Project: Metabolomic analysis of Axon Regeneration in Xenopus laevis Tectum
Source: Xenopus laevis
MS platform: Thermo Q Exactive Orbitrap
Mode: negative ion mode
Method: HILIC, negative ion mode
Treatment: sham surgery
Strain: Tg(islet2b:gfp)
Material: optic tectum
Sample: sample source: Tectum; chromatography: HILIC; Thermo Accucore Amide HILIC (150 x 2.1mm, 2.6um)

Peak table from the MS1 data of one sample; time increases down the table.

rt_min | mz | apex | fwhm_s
3.90 | 277.131 | 1.3e4 | 5
3.90 | 284.081 | 1.2e4 | 5
3.90 | 112.982 | 1.2e4 | 7
3.90 | 422.231 | 1.2e4 | 6
3.90 | 309.959 | 1.2e4 | 9
3.90 | 224.827 | 1.2e4 | 4
3.90 | 249.100 | 1.1e4 | 4
3.90 | 263.115 | 1.1e4 | 4
3.90 | 136.909 | 1.1e4 | 5
3.90 | 179.841 | 1.0e4 | 5
3.90 | 223.849 | 1.0e4 | 6
3.90 | 258.916 | 9.9e3 | 5
3.90 | 264.935 | 9.1e3 | 6
3.90 | 119.993 | 9.0e3 | 9
3.90 | 169.873 | 8.0e3 | 17
3.90 | 157.967 | 7.6e3 | 5
3.90 | 144.893 | 7.3e3 | 17
3.90 | 192.051 | 7.3e3 | 7
3.90 | 145.941 | 7.0e3 | 4
3.90 | 131.035 | 6.8e3 | 6
3.90 | 311.169 | 6.7e3 | 6
3.90 | 181.837 | 6.4e3 | 19
3.90 | 115.003 | 6.0e3 | 6
3.90 | 75.008 | 5.9e3 | 9
3.90 | 104.953 | 5.2e3 | 6
3.90 | 339.200 | 5.1e3 | 18
3.90 | 87.724 | 4.9e3 | 4
3.90 | 98.906 | 4.9e3 | 12
3.90 | 267.074 | 4.4e3 | 5
3.90 | 145.050 | 4.2e3 | 23
3.90 | 540.332 | 4.1e3 | 10
3.90 | 187.100 | 4.0e3 | 10
3.90 | 308.171 | 3.9e3 | 5
3.90 | 259.001 | 3.6e3 | 7
3.90 | 566.347 | 3.5e3 | 17
3.92 | 834.531 | 3.4e3 | 7
3.94 | 84.989 | 9.5e3 | 5
3.94 | 112.988 | 6.7e3 | 6
3.96 | 112.983 | 8.9e3 | 6
3.97 | 112.987 | 1.1e4 | 6
3.99 | 172.084 | 2.6e4 | 7
4.01 | 172.083 | 2.9e4 | 10
4.02 | 107.993 | 3.6e4 | 17
4.02 | 130.956 | 1.1e4 | 4
4.02 | 226.824 | 4.4e3 | 13
4.02 | 134.868 | 4.4e3 | 6
4.06 | 197.813 | 1.4e4 | 5
4.08 | 232.109 | 5.8e4 | 10
4.08 | 257.053 | 5.4e4 | 10
4.08 | 105.018 | 5.0e4 | 4
4.08 | 305.964 | 4.5e4 | 10
4.08 | 157.872 | 4.4e4 | 12
4.08 | 345.184 | 4.2e4 | 5
4.08 | 156.056 | 3.1e4 | 8
4.08 | 191.855 | 2.6e4 | 4
4.08 | 227.794 | 1.7e4 | 6
4.08 | 155.970 | 1.7e4 | 5
4.08 | 185.865 | 1.7e4 | 7
4.08 | 222.830 | 1.5e4 | 4
4.08 | 309.959 | 1.4e4 | 6
4.08 | 213.803 | 1.3e4 | 5
4.08 | 294.983 | 1.2e4 | 48
4.08 | 197.801 | 1.1e4 | 6
4.08 | 270.066 | 1.0e4 | 17
4.08 | 159.878 | 1.0e4 | 8
4.08 | 211.806 | 1.0e4 | 9
4.08 | 241.758 | 9.1e3 | 13
4.08 | 273.828 | 8.7e3 | 10
4.08 | 214.880 | 8.7e3 | 9
4.08 | 238.858 | 8.2e3 | 12
4.08 | 275.825 | 7.7e3 | 14
4.08 | 215.800 | 7.6e3 | 9
4.08 | 180.813 | 7.5e3 | 6
4.08 | 248.887 | 7.4e3 | 6
4.08 | 172.026 | 6.9e3 | 5
4.08 | 258.985 | 6.8e3 | 35
4.08 | 240.856 | 6.3e3 | 8
4.08 | 172.075 | 5.2e3 | 5
4.08 | 191.931 | 4.9e3 | 6
4.08 | 312.973 | 4.8e3 | 9
4.08 | 368.084 | 4.5e3 | 30
4.09 | 260.141 | 6.4e4 | 5
4.09 | 68.994 | 3.9e4 | 4
4.09 | 157.870 | 3.8e4 | 4
4.09 | 172.092 | 3.1e4 | 9
4.09 | 219.091 | 2.4e4 | 8
4.09 | 159.869 | 2.1e4 | 13
4.09 | 128.932 | 1.9e4 | 9
4.09 | 174.088 | 1.7e4 | 10
4.09 | 264.136 | 1.7e4 | 10
4.09 | 173.094 | 1.7e4 | 6
4.09 | 142.896 | 1.6e4 | 12
4.09 | 112.982 | 1.4e4 | 12
4.09 | 135.075 | 1.3e4 | 9
4.09 | 287.152 | 1.2e4 | 5
4.09 | 134.046 | 1.2e4 | 4
4.09 | 114.016 | 1.1e4 | 13
4.09 | 262.976 | 1.1e4 | 14
4.09 | 433.237 | 1.0e4 | 5
4.09 | 249.100 | 9.9e3 | 9
4.09 | 158.072 | 9.1e3 | 7
4.09 | 145.941 | 9.0e3 | 10
4.09 | 172.095 | 8.5e3 | 9
4.09 | 173.108 | 8.1e3 | 7
4.09 | 75.008 | 7.0e3 | 4
4.09 | 141.867 | 7.0e3 | 12
4.09 | 258.916 | 6.8e3 | 7
4.09 | 87.725 | 6.5e3 | 7
4.09 | 247.128 | 6.2e3 | 8
4.09 | 172.069 | 6.1e3 | 7
4.09 | 138.005 | 6.1e3 | 8
4.09 | 329.132 | 5.3e3 | 10
4.09 | 182.900 | 5.3e3 | 10
4.09 | 84.008 | 5.0e3 | 7
4.09 | 143.864 | 5.0e3 | 8
4.09 | 387.079 | 4.5e3 | 18
4.09 | 245.989 | 3.9e3 | 13
4.09 | 157.064 | 3.7e3 | 8
4.09 | 192.932 | 3.5e3 | 9
4.13 | 235.926 | 2.3e4 | 40
4.13 | 131.035 | 9.7e3 | 7
4.13 | 239.761 | 7.8e3 | 8
4.13 | 288.088 | 7.7e3 | 6
4.13 | 302.029 | 7.4e3 | 6
4.13 | 203.947 | 6.8e3 | 7
4.13 | 177.865 | 6.3e3 | 10
4.13 | 180.989 | 5.1e3 | 51
4.13 | 161.072 | 4.3e3 | 7
4.13 | 419.221 | 4.1e3 | 8
4.13 | 179.862 | 3.9e3 | 10
4.15 | 68.994 | 3.8e4 | 20
4.15 | 353.076 | 5.5e3 | 23
4.16 | 195.816 | 4.8e4 | 9
4.16 | 195.806 | 4.1e4 | 6
4.16 | 144.991 | 3.5e4 | 22
4.16 | 336.078 | 3.2e4 | 16
4.16 | 197.802 | 3.1e4 | 14
4.16 | 91.005 | 1.9e4 | 5
4.16 | 128.877 | 1.4e4 | 8
4.16 | 293.176 | 1.3e4 | 9
4.16 | 287.078 | 1.2e4 | 10
4.16 | 110.999 | 1.1e4 | 10
4.16 | 134.046 | 1.0e4 | 3
4.16 | 138.019 | 9.2e3 | 7
4.16 | 184.886 | 8.7e3 | 15
4.16 | 90.998 | 8.6e3 | 4
4.16 | 197.733 | 8.5e3 | 14
4.16 | 311.169 | 8.4e3 | 9
4.16 | 135.030 | 8.3e3 | 13
4.16 | 194.915 | 8.2e3 | 5
4.16 | 90.979 | 8.1e3 | 16
4.16 | 117.020 | 7.7e3 | 7
4.16 | 265.148 | 7.5e3 | 12
4.16 | 131.989 | 6.8e3 | 4
4.16 | 438.244 | 6.2e3 | 14
4.16 | 127.869 | 6.1e3 | 8
4.16 | 129.055 | 6.0e3 | 8
4.18 | 189.931 | 5.6e4 | 9
4.18 | 125.898 | 5.4e4 | 9
4.18 | 156.056 | 5.3e4 | 7
4.18 | 244.986 | 5.1e4 | 71
4.18 | 328.128 | 4.7e4 | 6
4.18 | 163.846 | 4.4e4 | 4
4.18 | 135.970 | 4.3e4 | 10
4.18 | 169.873 | 4.1e4 | 4
4.18 | 180.973 | 4.0e4 | 6
4.18 | 421.227 | 3.7e4 | 10
4.18 | 179.902 | 3.5e4 | 4
4.18 | 139.001 | 3.1e4 | 5
4.18 | 386.075 | 2.9e4 | 10
4.18 | 126.880 | 2.8e4 | 4
4.18 | 423.208 | 2.6e4 | 5
4.18 | 248.961 | 2.6e4 | 9
4.18 | 300.097 | 2.5e4 | 12
4.18 | 174.956 | 2.5e4 | 6
4.18 | 171.870 | 2.4e4 | 4
4.18 | 293.090 | 2.4e4 | 8
4.18 | 146.938 | 2.3e4 | 6
4.18 | 182.896 | 2.3e4 | 6
4.18 | 102.956 | 2.3e4 | 5
4.18 | 126.935 | 2.2e4 | 16
4.18 | 107.985 | 2.0e4 | 5
4.18 | 215.868 | 1.9e4 | 4
4.18 | 314.113 | 1.9e4 | 5
4.18 | 418.082 | 1.8e4 | 10
4.18 | 231.932 | 1.8e4 | 6
4.18 | 256.822 | 1.7e4 | 4
4.18 | 118.004 | 1.7e4 | 5
4.18 | 158.978 | 1.7e4 | 6
4.18 | 218.817 | 1.7e4 | 6
4.18 | 217.865 | 1.6e4 | 4
4.18 | 168.989 | 1.6e4 | 29
4.18 | 594.323 | 1.5e4 | 5
4.18 | 204.944 | 1.5e4 | 9
4.18 | 258.819 | 1.5e4 | 5
4.18 | 153.991 | 1.4e4 | 12
4.18 | 125.872 | 1.4e4 | 7
4.18 | 220.814 | 1.3e4 | 12
4.18 | 174.864 | 1.2e4 | 6
4.18 | 192.929 | 1.2e4 | 6
4.18 | 182.988 | 1.2e4 | 10
4.18 | 321.103 | 1.2e4 | 7
4.18 | 181.899 | 1.1e4 | 4
4.18 | 121.003 | 1.0e4 | 5
4.18 | 409.192 | 1.0e4 | 12
4.18 | 299.867 | 1.0e4 | 8
4.18 | 300.032 | 9.8e3 | 7
4.18 | 87.727 | 9.4e3 | 5
4.18 | 119.946 | 8.8e3 | 7
4.18 | 168.875 | 8.7e3 | 12
4.18 | 188.933 | 8.6e3 | 9
4.18 | 409.657 | 8.5e3 | 7
4.18 | 233.113 | 7.9e3 | 12
4.18 | 135.912 | 7.2e3 | 6
4.18 | 87.726 | 6.7e3 | 14
4.18 | 211.059 | 6.3e3 | 18
4.18 | 130.992 | 4.0e3 | 9
4.20 | 443.679 | 5.7e4 | 5
4.20 | 179.842 | 5.4e4 | 3
4.20 | 413.651 | 5.2e4 | 5
4.20 | 437.688 | 5.0e4 | 6
4.20 | 161.849 | 4.9e4 | 4
4.20 | 199.800 | 4.6e4 | 10
4.20 | 209.062 | 4.4e4 | 5
4.20 | 165.836 | 4.3e4 | 6
4.20 | 137.008 | 3.5e4 | 4
4.20 | 199.799 | 3.3e4 | 9
4.20 | 411.654 | 3.2e4 | 5
4.20 | 445.676 | 3.1e4 | 7
4.20 | 415.648 | 2.9e4 | 5
4.20 | 211.831 | 2.9e4 | 3
4.20 | 253.827 | 2.9e4 | 4
4.20 | 157.862 | 2.9e4 | 4
4.20 | 469.713 | 2.7e4 | 7
4.20 | 92.927 | 2.7e4 | 3
4.20 | 467.716 | 2.5e4 | 3
4.20 | 208.837 | 2.5e4 | 5
4.20 | 164.927 | 2.3e4 | 5
4.20 | 471.710 | 2.3e4 | 6
4.20 | 110.898 | 2.3e4 | 5
4.20 | 265.851 | 2.2e4 | 6
4.20 | 162.842 | 2.2e4 | 5
4.20 | 194.988 | 2.1e4 | 60
4.20 | 217.860 | 2.1e4 | 5
4.20 | 284.081 | 2.1e4 | 4
4.20 | 105.959 | 2.0e4 | 10
4.20 | 181.839 | 1.9e4 | 8
4.20 | 94.924 | 1.7e4 | 6
4.20 | 87.729 | 1.6e4 | 4
4.20 | 162.834 | 1.6e4 | 18
4.20 | 395.176 | 1.6e4 | 7
4.20 | 231.071 | 1.6e4 | 10
4.20 | 789.539 | 1.5e4 | 10
4.20 | 318.088 | 1.5e4 | 10
4.20 | 181.837 | 1.4e4 | 7
4.20 | 148.950 | 1.4e4 | 6
4.20 | 789.556 | 1.4e4 | 5
4.20 | 165.843 | 1.3e4 | 5
4.20 | 87.727 | 1.3e4 | 8
4.20 | 179.840 | 1.2e4 | 12
4.20 | 87.730 | 1.2e4 | 6
4.20 | 245.948 | 1.2e4 | 13
4.20 | 182.022 | 9.4e3 | 14
4.20 | 309.102 | 9.1e3 | 15
4.20 | 87.728 | 9.0e3 | 9
4.20 | 164.899 | 8.8e3 | 14
4.20 | 417.645 | 8.5e3 | 7
4.20 | 504.712 | 8.5e3 | 6
4.20 | 94.989 | 8.4e3 | 8
4.20 | 84.989 | 7.7e3 | 15
4.20 | 992.716 | 7.5e3 | 8
4.20 | 131.035 | 7.3e3 | 12
4.20 | 70.626 | 6.7e3 | 7
4.22 | 112.987 | 7.0e3 | 6
4.22 | 148.952 | 4.8e3 | 18
4.25 | 84.950 | 3.3e4 | 12
4.25 | 177.865 | 6.5e3 | 34
4.25 | 387.078 | 4.3e3 | 7
4.27 | 91.876 | 6.1e3 | 6
4.27 | 87.731 | 3.8e3 | 17
4.29 | 312.973 | 3.8e3 | 14
4.32 | 195.806 | 4.9e4 | 8
4.32 | 172.084 | 3.6e4 | 8
4.32 | 144.991 | 2.2e4 | 24
4.32 | 225.796 | 2.0e4 | 8
4.32 | 112.982 | 9.9e3 | 7
4.32 | 225.897 | 9.5e3 | 22
4.32 | 253.112 | 6.5e3 | 6
4.32 | 87.729 | 6.2e3 | 18
4.32 | 275.824 | 5.5e3 | 5
4.32 | 302.029 | 5.2e3 | 8
4.32 | 297.869 | 4.7e3 | 9
4.32 | 131.989 | 4.2e3 | 9
4.32 | 316.948 | 3.6e3 | 7
4.37 | 195.806 | 3.7e4 | 22
4.37 | 194.103 | 2.0e4 | 12
4.37 | 156.056 | 1.4e4 | 4
4.37 | 102.956 | 8.6e3 | 6
4.37 | 186.071 | 5.3e3 | 12
4.37 | 208.988 | 4.9e3 | 16
4.37 | 264.136 | 4.4e3 | 7
4.37 | 300.032 | 4.3e3 | 8
4.41 | 195.816 | 1.9e4 | 6
4.41 | 105.018 | 1.7e4 | 6
4.41 | 112.982 | 8.3e3 | 18
4.41 | 284.081 | 5.4e3 | 16
4.41 | 425.205 | 5.1e3 | 7
4.41 | 197.837 | 4.3e3 | 10
4.41 | 518.075 | 4.2e3 | 18
4.41 | 424.211 | 4.0e3 | 16
4.43 | 184.074 | 1.7e4 | 14
4.43 | 329.153 | 3.6e3 | 27
4.43 | 87.728 | 3.4e3 | 6
4.43 | 87.729 | 3.1e3 | 19
4.44 | 192.928 | 6.1e3 | 27
4.44 | 179.862 | 4.7e3 | 6
4.46 | 288.088 | 3.1e3 | 22
4.48 | 186.103 | 6.2e4 | 8
4.48 | 84.950 | 5.5e4 | 21
4.48 | 180.899 | 3.3e4 | 8
4.48 | 189.858 | 1.7e4 | 7
4.48 | 157.872 | 8.9e3 | 12
4.48 | 568.269 | 6.3e3 | 20
4.48 | 167.836 | 5.4e3 | 23
4.48 | 197.824 | 4.2e3 | 24
4.48 | 195.783 | 3.8e3 | 7
4.48 | 151.025 | 3.5e3 | 5
4.50 | 148.952 | 6.2e3 | 4
4.51 | 164.899 | 3.3e3 | 30
4.53 | 321.103 | 4.1e3 | 16
4.55 | 187.861 | 4.7e4 | 5
4.55 | 197.803 | 4.3e4 | 13
4.55 | 173.084 | 3.9e4 | 6
4.55 | 189.858 | 2.9e4 | 3
4.55 | 113.988 | 2.8e4 | 16
4.55 | 174.045 | 2.7e4 | 4
4.55 | 194.103 | 2.6e4 | 9
4.55 | 180.973 | 1.9e4 | 4
4.55 | 199.809 | 1.7e4 | 9
4.55 | 176.042 | 1.7e4 | 4
4.55 | 135.970 | 1.4e4 | 20
4.55 | 248.961 | 1.3e4 | 4
4.55 | 503.718 | 1.3e4 | 4
4.55 | 157.872 | 1.2e4 | 9
4.55 | 199.812 | 8.2e3 | 14
4.55 | 197.835 | 7.3e3 | 18
4.55 | 316.948 | 6.7e3 | 4
4.55 | 173.094 | 6.6e3 | 8
4.55 | 208.069 | 5.5e3 | 6
4.55 | 178.904 | 5.3e3 | 9
4.55 | 117.019 | 4.9e3 | 5
4.55 | 240.855 | 4.8e3 | 26
4.55 | 239.760 | 3.9e3 | 20
4.55 | 789.502 | 3.7e3 | 7
4.55 | 243.756 | 3.6e3 | 7
4.55 | 384.936 | 3.5e3 | 7
4.64 | 190.928 | 5.4e4 | 5
4.64 | 206.843 | 3.5e3 | 6
4.65 | 161.842 | 6.4e4 | 12
4.65 | 187.861 | 5.3e4 | 7
4.65 | 180.899 | 4.7e4 | 5
4.65 | 197.803 | 3.5e4 | 12
4.65 | 186.103 | 3.5e4 | 12
4.65 | 182.896 | 1.8e4 | 9
4.65 | 93.007 | 1.7e4 | 5
4.65 | 173.084 | 1.7e4 | 9
4.65 | 199.810 | 1.7e4 | 4
4.65 | 248.961 | 9.5e3 | 4
4.65 | 208.837 | 6.8e3 | 6
4.65 | 102.956 | 5.8e3 | 9
4.65 | 185.865 | 5.4e3 | 7
4.65 | 261.813 | 4.9e3 | 16
4.65 | 191.855 | 4.1e3 | 12
4.65 | 213.803 | 3.8e3 | 27
4.65 | 195.784 | 3.8e3 | 6
4.65 | 299.866 | 3.6e3 | 25
4.65 | 96.959 | 3.2e3 | 16
4.65 | 789.546 | 3.2e3 | 16
4.65 | 164.004 | 3.2e3 | 9
4.65 | 108.901 | 3.2e3 | 5
4.67 | 221.800 | 2.5e4 | 9
4.67 | 225.796 | 1.1e4 | 9
4.67 | 174.864 | 8.3e3 | 8
4.67 | 128.877 | 7.7e3 | 10
4.67 | 384.161 | 7.5e3 | 10
4.67 | 112.987 | 6.9e3 | 17
4.67 | 789.532 | 4.6e3 | 29
4.67 | 186.883 | 4.4e3 | 8
4.67 | 138.906 | 4.1e3 | 8
4.67 | 208.840 | 3.4e3 | 18
4.69 | 190.928 | 4.6e4 | 4
4.69 | 87.730 | 4.1e3 | 6
4.69 | 125.872 | 3.8e3 | 15
4.71 | 220.814 | 5.1e3 | 23
4.71 | 498.280 | 3.9e3 | 10
4.71 | 179.862 | 3.7e3 | 9
4.71 | 182.022 | 3.3e3 | 21
4.72 | 187.861 | 3.6e4 | 8
4.72 | 162.982 | 3.3e4 | 10
4.72 | 178.977 | 2.7e4 | 7
